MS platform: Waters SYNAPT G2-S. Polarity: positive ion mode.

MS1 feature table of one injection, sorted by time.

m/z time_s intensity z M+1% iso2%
77.031 191 1.4e2 - - -
160.958 191 1.1e2 - - -
152.974 192 2.1e2 - - -
98.089 192 9.0e1 - - -
154.977 193 3.6e2 - - -
201.883 193 2.0e2 - - -
92.993 193 1.8e2 - - -
193.915 193 1.8e2 - - -
85.021 193 1.7e2 - - -
182.025 193 1.6e2 - - -
194.904 193 1.6e2 - - -
114.977 193 1.5e2 - - -
199.175 194 3.8e2 - - -
142.953 194 2.5e2 - - -
429.246 194 2.4e2 - - -
162.932 195 2.4e2 - - -
310.864 195 1.5e2 - - -
101.957 195 1.4e2 - - -
140.991 195 1.3e2 - - -
136.924 196 4.2e2 - - -
115.000 196 3.5e2 - - -
312.327 196 2.8e2 - - -
93.966 196 1.8e2 - - -
131.077 196 1.8e2 - - -
134.021 196 1.8e2 - - -
90.970 196 1.7e2 - - -
86.011 196 1.7e2 - - -
282.904 196 1.6e2 - - -
191.914 196 1.4e2 - - -
158.089 196 1.3e2 - - -
204.962 196 9.1e1 - - -
191.937 196 5.2e2 - - -
126.981 196 3.6e2 - - -
98.962 196 2.6e2 - - -
158.967 196 2.5e2 - - -
219.053 196 2.3e2 - - -
195.908 196 2.0e2 - - -
118.080 198 2.9e2 - - -
142.957 198 2.3e2 - - -
413.272 199 2.9e2 - - -
219.932 199 2.3e2 - - -
192.141 199 1.8e2 - - -
138.966 200 4.2e2 - - -
301.077 200 3.0e2 - - -
140.963 200 2.7e2 - - -
116.021 200 1.4e2 - - -
100.950 202 3.5e2 - - -
136.070 202 1.6e2 - - -
99.963 203 3.3e2 - - -
285.296 203 3.2e2 - - -
86.946 203 1.9e2 - - -
274.881 203 1.8e2 - - -
109.962 203 1.4e2 - - -
124.951 203 1.1e2 - - -
209.925 204 2.4e2 - - -
181.928 204 1.6e2 - - -
250.116 204 1.5e2 - - -
127.950 204 1.5e2 - - -
155.969 204 1.5e2 - - -
128.064 204 8.7e1 - - -
137.958 205 4.0e2 - - -
172.128 205 2.5e2 - - -
429.250 205 1.6e2 - - -
209.976 205 1.6e2 - - -
151.106 205 1.4e2 - - -
367.269 206 3.8e2 - - -
246.859 206 2.5e2 - - -
175.108 206 9.8e1 - - -
179.058 207 2.5e2 - - -
142.955 208 2.3e2 - - -
112.962 208 1.4e2 - - -
140.062 208 1.2e2 - - -
141.977 210 3.7e2 - - -
139.957 210 2.8e2 - - -
162.931 210 1.7e2 - - -
202.892 210 1.5e2 - - -
159.060 211 5.2e2 - - -
161.090 211 4.6e2 - - -
193.925 211 3.4e2 - - -
114.959 211 3.3e2 - - -
176.979 211 2.5e2 - - -
199.146 214 3.6e2 - - -
180.968 214 1.8e2 - - -
134.936 215 5.2e2 - - -
104.003 215 4.5e2 - - -
126.964 215 2.1e2 - - -
293.105 216 2.2e2 - - -
140.952 216 1.7e2 - - -
391.267 216 1.4e2 - - -
120.004 217 2.8e2 - - -
124.966 217 1.5e2 - - -
101.957 217 1.5e2 - - -
111.961 218 3.2e2 - - -
230.884 218 2.9e2 - - -
413.273 218 2.4e2 - - -
219.053 218 2.1e2 - - -
281.099 218 1.2e2 - - -
192.935 220 3.1e2 - - -
222.125 220 1.4e2 - - -
192.155 221 5.3e2 - - -
78.977 221 2.2e2 - - -
159.111 221 1.6e2 - - -
166.953 222 3.7e2 - - -
136.915 222 2.7e2 - - -
204.122 222 2.6e2 - - -
142.957 222 2.1e2 - - -
116.022 222 1.7e2 - - -
177.942 222 1.6e2 - - -
109.961 222 1.0e2 - - -
272.880 223 1.8e2 - - -
114.962 223 1.7e2 - - -
191.912 223 1.5e2 - - -
136.925 224 4.1e2 - - -
195.908 224 2.4e2 - - -
92.959 224 9.7e1 - - -
140.997 225 3.6e2 - - -
116.969 225 3.2e2 - - -
133.920 225 2.0e2 - - -
158.967 225 1.9e2 - - -
184.994 225 1.6e2 - - -
86.010 225 1.4e2 - - -
96.963 225 9.3e1 - - -
192.141 227 1.9e2 - - -
183.108 229 4.5e2 - - -
93.968 229 2.6e2 - - -
176.980 229 2.4e2 - - -
195.116 229 1.7e2 - - -
161.006 229 3.2e2 - - -
110.002 229 2.2e2 - - -
112.960 229 2.0e2 - - -
218.863 229 1.7e2 - - -
114.977 229 1.6e2 - - -
186.936 229 1.4e2 - - -
214.916 231 3.5e2 - - -
95.966 231 3.5e2 - - -
139.959 231 2.6e2 - - -
140.957 231 2.3e2 - - -
168.992 231 1.8e2 - - -
114.959 232 3.0e2 - - -
177.945 232 2.8e2 - - -
142.955 232 2.4e2 - - -
100.925 232 2.0e2 - - -
174.123 232 1.9e2 - - -
220.932 232 1.7e2 - - -
152.974 232 1.1e2 - - -
367.265 232 1.0e2 - - -
98.964 232 2.8e2 - - -
149.017 233 4.3e2 - - -
268.911 233 1.6e2 - - -
156.956 234 2.2e2 - - -
131.076 234 2.1e2 - - -
168.007 234 1.4e2 - - -
157.079 235 3.0e2 - - -
136.915 235 2.5e2 - - -
413.268 235 2.3e2 - - -
145.028 235 1.5e2 - - -
170.973 236 5.4e2 - - -
112.965 236 3.0e2 - - -
293.108 236 1.8e2 - - -
143.956 236 1.1e2 - - -
162.933 237 2.8e2 - - -
154.979 237 1.6e2 - - -
99.961 240 2.2e2 - - -
429.248 240 1.8e2 - - -
280.872 240 1.6e2 - - -
144.986 240 1.2e2 - - -
102.121 241 1.6e2 - - -
223.901 241 1.5e2 - - -
214.137 242 2.3e2 - - -
317.052 242 1.2e2 - - -
125.980 242 3.5e2 - - -
114.963 242 3.0e2 - - -
170.091 242 2.7e2 - - -
172.128 242 2.2e2 - - -
281.099 242 1.9e2 - - -
119.079 242 1.5e2 - - -
209.977 243 2.8e2 - - -
138.958 244 2.4e2 - - -
98.978 244 2.4e2 - - -
118.080 244 1.8e2 - - -
272.878 244 1.7e2 - - -
184.989 245 2.9e2 - - -
98.962 245 2.2e2 - - -
181.930 245 1.5e2 - - -
109.962 245 1.4e2 - - -
136.925 246 5.6e2 - - -
140.996 246 3.9e2 - - -
103.949 246 1.9e2 - - -
288.922 246 1.5e2 - - -
229.138 247 2.5e2 - - -
78.978 247 1.6e2 - - -
195.119 248 2.3e2 - - -
136.070 248 2.1e2 - - -
114.978 248 1.4e2 - - -
285.242 249 3.3e2 - - -
413.273 249 2.8e2 - - -
141.930 249 1.4e2 - - -
127.973 249 4.4e2 - - -
126.980 249 2.9e2 - - -
154.983 249 1.5e2 - - -
181.980 249 1.0e2 - - -
102.120 249 8.1e1 - - -
182.957 252 3.1e2 - - -
99.962 252 2.5e2 - - -
179.058 252 2.1e2 - - -
226.895 252 1.6e2 - - -
227.120 252 1.5e2 - - -
130.959 252 1.3e2 - - -
104.002 253 5.5e2 - - -
174.143 253 2.8e2 - - -
151.917 253 1.6e2 - - -
170.971 254 4.8e2 - - -
183.108 254 3.9e2 - - -
219.050 254 2.8e2 - - -
124.949 254 2.2e2 - - -
168.990 254 1.4e2 - - -
86.011 254 1.2e2 - - -
131.075 254 3.1e2 - - -
135.074 254 2.5e2 - - -
195.997 254 1.2e2 - - -
139.957 256 3.0e2 - - -
216.096 256 2.5e2 - - -
143.953 256 2.4e2 - - -
130.001 256 2.1e2 - - -
94.958 256 1.7e2 - - -
116.023 256 1.6e2 - - -
70.934 256 9.4e1 - - -
137.957 256 4.6e2 - - -
285.239 256 4.5e2 - - -
149.017 256 2.8e2 - - -
209.977 256 1.9e2 - - -
103.948 256 1.6e2 - - -
110.002 257 1.6e2 - - -
241.881 257 1.4e2 - - -
192.944 258 2.2e2 - - -
204.114 258 1.9e2 - - -
170.093 258 1.9e2 - - -
194.949 258 1.5e2 - - -
122.054 258 3.4e2 - - -
170.088 258 2.2e2 - - -
260.937 258 1.7e2 - - -
130.960 258 1.5e2 - - -
88.007 258 1.1e2 - - -
230.886 259 5.4e2 - - -
168.008 259 2.0e2 - - -
161.004 260 2.2e2 - - -
92.959 260 2.0e2 - - -
182.957 261 5.9e2 - - -
246.859 261 2.3e2 - - -
141.929 261 1.4e2 - - -
162.932 261 1.2e2 - - -
192.154 261 4.0e2 - - -
176.980 261 3.1e2 - - -
78.977 261 2.7e2 - - -
131.998 261 2.5e2 - - -
174.123 261 2.0e2 - - -
312.327 261 2.0e2 - - -
367.269 261 1.3e2 - - -
293.106 261 1.1e2 - - -
111.962 262 3.4e2 - - -
140.955 262 1.9e2 - - -
114.960 264 3.2e2 - - -
142.956 264 2.9e2 - - -
130.058 264 2.1e2 - - -
429.246 264 1.7e2 - - -
131.945 264 1.5e2 - - -
156.036 265 6.2e2 - - -
116.969 265 3.2e2 - - -
288.922 265 1.9e2 - - -
195.908 266 3.8e2 - - -
151.916 266 1.9e2 - - -
218.106 266 2.6e2 - - -
128.064 266 1.2e2 - - -
98.962 267 2.0e2 - - -
282.904 267 1.9e2 - - -
154.970 267 1.6e2 - - -
156.957 267 1.3e2 - - -
301.075 267 3.4e2 - - -
111.085 267 2.5e2 - - -
193.926 268 3.9e2 - - -
114.965 268 2.9e2 - - -
210.109 268 2.1e2 - - -
142.960 269 2.7e2 - - -
207.982 269 1.9e2 - - -
101.957 269 1.6e2 - - -
170.091 269 1.6e2 - - -
281.102 269 1.3e2 - - -
280.872 270 2.2e2 - - -
199.144 270 1.9e2 - - -
118.080 270 2.4e2 - - -
198.128 270 1.8e2 - - -
285.296 270 1.7e2 - - -
218.927 270 1.6e2 - - -
131.076 270 1.6e2 - - -
90.970 271 2.1e2 - - -
116.022 271 1.2e2 - - -
93.967 271 1.1e2 - - -
192.155 272 6.0e2 - - -
171.145 272 4.7e2 - - -
172.129 272 2.8e2 - - -
163.033 272 2.6e2 - - -
166.952 272 2.1e2 - - -
285.245 272 1.9e2 - - -
213.884 272 9.4e1 - - -
367.267 272 2.2e2 - - -
134.936 272 2.1e2 - - -
136.914 272 1.7e2 - - -
214.138 272 1.6e2 - - -
135.074 272 1.4e2 - - -
246.858 272 1.0e2 - - -
122.090 273 2.1e2 - - -
98.979 273 1.9e2 - - -
250.117 274 1.6e2 - - -
122.054 274 3.3e2 - - -
183.108 274 3.1e2 - - -
209.924 274 2.6e2 - - -
140.062 274 1.8e2 - - -
127.950 274 1.6e2 - - -
112.949 274 1.6e2 - - -
191.936 275 4.0e2 - - -
126.964 275 2.4e2 - - -
131.075 275 2.2e2 - - -
199.178 275 2.0e2 - - -
140.989 275 1.6e2 - - -
230.887 275 4.7e2 - - -
111.962 275 3.7e2 - - -
140.961 275 2.6e2 - - -
138.967 275 2.2e2 - - -
268.910 275 2.0e2 - - -
246.861 275 1.7e2 - - -
105.063 275 9.3e1 - - -
112.964 277 1.9e2 - - -
192.944 277 1.6e2 - - -
96.964 277 1.1e2 - - -
156.039 278 3.3e2 - - -
190.929 278 2.2e2 - - -
92.959 278 1.6e2 - - -
145.029 278 1.4e2 - - -
279.865 278 1.4e2 - - -
177.122 279 2.7e2 - - -
99.961 279 2.1e2 - - -
171.143 279 5.9e2 - - -
154.976 279 2.4e2 - - -
181.927 279 2.3e2 - - -
86.011 279 1.5e2 - - -
284.296 280 5.3e2 - - -
197.124 280 4.5e2 - - -
125.980 280 4.0e2 - - -
199.177 280 2.4e2 - - -
138.958 280 2.2e2 - - -
141.929 280 1.9e2 - - -
170.090 280 1.8e2 - - -
144.987 280 1.6e2 - - -
189.066 280 1.4e2 - - -
130.960 280 2.5e2 - - -
89.063 280 1.3e2 - - -
93.968 280 1.2e2 - - -
130.059 281 2.6e2 - - -
136.070 281 2.1e2 - - -
118.079 281 1.5e2 - - -
178.118 281 1.1e2 - - -
223.903 281 9.7e1 - - -
100.069 281 8.4e1 - - -
233.075 282 2.5e2 - - -
125.101 282 1.4e2 - - -
187.122 282 1.4e2 - - -
99.963 282 4.1e2 - - -
157.997 282 2.5e2 - - -
214.914 283 6.1e2 - - -
204.117 283 3.6e2 - - -
140.991 283 2.7e2 - - -
192.935 283 3.5e2 - - -
193.926 283 3.3e2 - - -
142.960 283 3.2e2 - - -
367.267 283 2.0e2 - - -
82.007 283 1.6e2 - - -
140.953 283 1.5e2 - - -
174.146 283 1.3e2 - - -
122.054 284 2.3e2 - - -
293.111 284 1.9e2 - - -
429.243 284 1.8e2 - - -
182.130 284 1.5e2 - - -
110.002 284 1.4e2 - - -
166.953 285 1.8e2 - - -
141.929 285 1.5e2 - - -
285.296 285 3.4e2 - - -
184.987 285 2.1e2 - - -
170.091 285 2.1e2 - - -
182.956 286 2.5e2 - - -
88.974 286 1.5e2 - - -
92.959 286 1.3e2 - - -
127.973 286 3.6e2 - - -
222.957 286 1.0e2 - - -
161.007 287 3.9e2 - - -
177.952 287 2.0e2 - - -
219.171 287 1.4e2 - - -
183.109 288 4.8e2 - - -
100.925 288 2.1e2 - - -
199.143 288 2.1e2 - - -
241.882 288 2.0e2 - - -
